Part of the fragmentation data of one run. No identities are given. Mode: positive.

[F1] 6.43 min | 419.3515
80.951:3 83.087:1 90.967:2 107.969:2 134.039:1 141.054:4 153.054:57 154.061:2 162.907:2 165.102:1 190.898:2 239.153:2 334.673:1 349.271:2 376.207:2 391.198:1 394.798:2 419.355:100

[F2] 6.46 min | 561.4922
177.165:9 216.834:8 289.259:9 291.875:8 309.335:9 310.318:11 350.892:8 381.315:8 437.195:12 446.365:8 525.388:12 543.381:8 543.475:10 559.355:9 559.396:12 559.453:20 559.520:68 561.485:100

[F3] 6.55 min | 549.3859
95.087:20 122.107:33 127.106:26 147.997:22 207.104:21 216.931:24 223.883:24 252.028:23 282.283:26 287.002:22 296.249:29 323.153:23 354.983:20 399.211:21 457.358:22 547.391:44 547.473:29 549.393:100

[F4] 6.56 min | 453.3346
80.943:10 82.948:13 109.972:11 187.038:88 187.995:10 188.038:19 198.984:9 202.062:10 203.056:10 205.053:9 210.140:9 260.939:9 284.916:11 336.134:9 352.895:9 450.376:12 451.230:13 453.332:100

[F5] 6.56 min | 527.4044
113.049:10 138.989:13 140.868:10 175.039:12 190.904:20 190.960:12 223.885:11 240.057:9 254.823:11 263.091:9 305.860:9 362.884:9 411.019:10 423.919:12 431.247:16 443.830:17 525.427:19 527.410:100

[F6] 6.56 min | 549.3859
80.941:20 101.068:24 192.910:22 200.865:20 217.201:20 235.954:23 248.159:27 275.866:27 278.809:28 282.282:20 298.342:18 344.071:18 446.707:23 462.856:21 513.369:23 547.432:27 547.484:27 549.384:100

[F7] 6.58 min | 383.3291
80.949:7 123.127:9 159.115:8 163.149:9 173.021:10 177.107:14 189.127:8 215.064:7 247.241:38 275.036:9 282.272:8 288.905:9 307.150:8 338.338:26 359.205:7 365.331:6 381.288:16 383.332:100

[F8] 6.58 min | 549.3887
82.949:18 121.101:22 149.045:20 206.896:17 221.185:20 248.993:19 281.031:19 294.996:19 296.160:18 298.344:39 360.882:29 384.110:24 447.717:15 449.369:17 454.444:19 532.490:16 547.361:16 549.387:100

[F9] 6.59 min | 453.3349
80.951:3 82.947:3 158.966:3 175.031:4 187.037:100 188.041:13 205.995:3 223.876:3 242.853:3 249.936:4 283.850:3 313.050:3 395.879:3 399.815:3 436.409:3 445.239:3 451.314:3 453.336:76

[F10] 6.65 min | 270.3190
80.950:100 191.145:55 191.997:62 193.997:57 254.243:30

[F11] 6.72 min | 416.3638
80.946:19 107.967:8 138.907:6 150.069:10 151.073:15 152.083:9 178.097:15 180.866:8 188.915:7 190.133:7 190.881:7 195.976:7 203.904:7 282.087:6 294.133:7 350.964:9 399.223:9 416.365:100

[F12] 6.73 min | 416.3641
80.950:21 135.082:12 149.093:8 150.070:26 151.077:50 175.038:9 188.903:10 190.900:12 191.107:16 193.159:7 205.122:20 215.998:13 220.142:8 248.992:13 280.990:8 288.988:7 388.334:8 416.365:100

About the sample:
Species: Homo sapiens
Instrument: maXis
Study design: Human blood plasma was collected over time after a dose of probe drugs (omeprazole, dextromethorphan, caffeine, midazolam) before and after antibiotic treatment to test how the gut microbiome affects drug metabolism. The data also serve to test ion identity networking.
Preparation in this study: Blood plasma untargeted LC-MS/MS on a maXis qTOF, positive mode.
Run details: time: 360 min after dosing; clinical group: after antibiotics; method: LC-MS/MS positive mode maXis; treatment: probe drugs (omeprazole, dextromethorphan, caffeine, midazolam); material: blood plasma
Title: INN - Drug Metabolism Blood
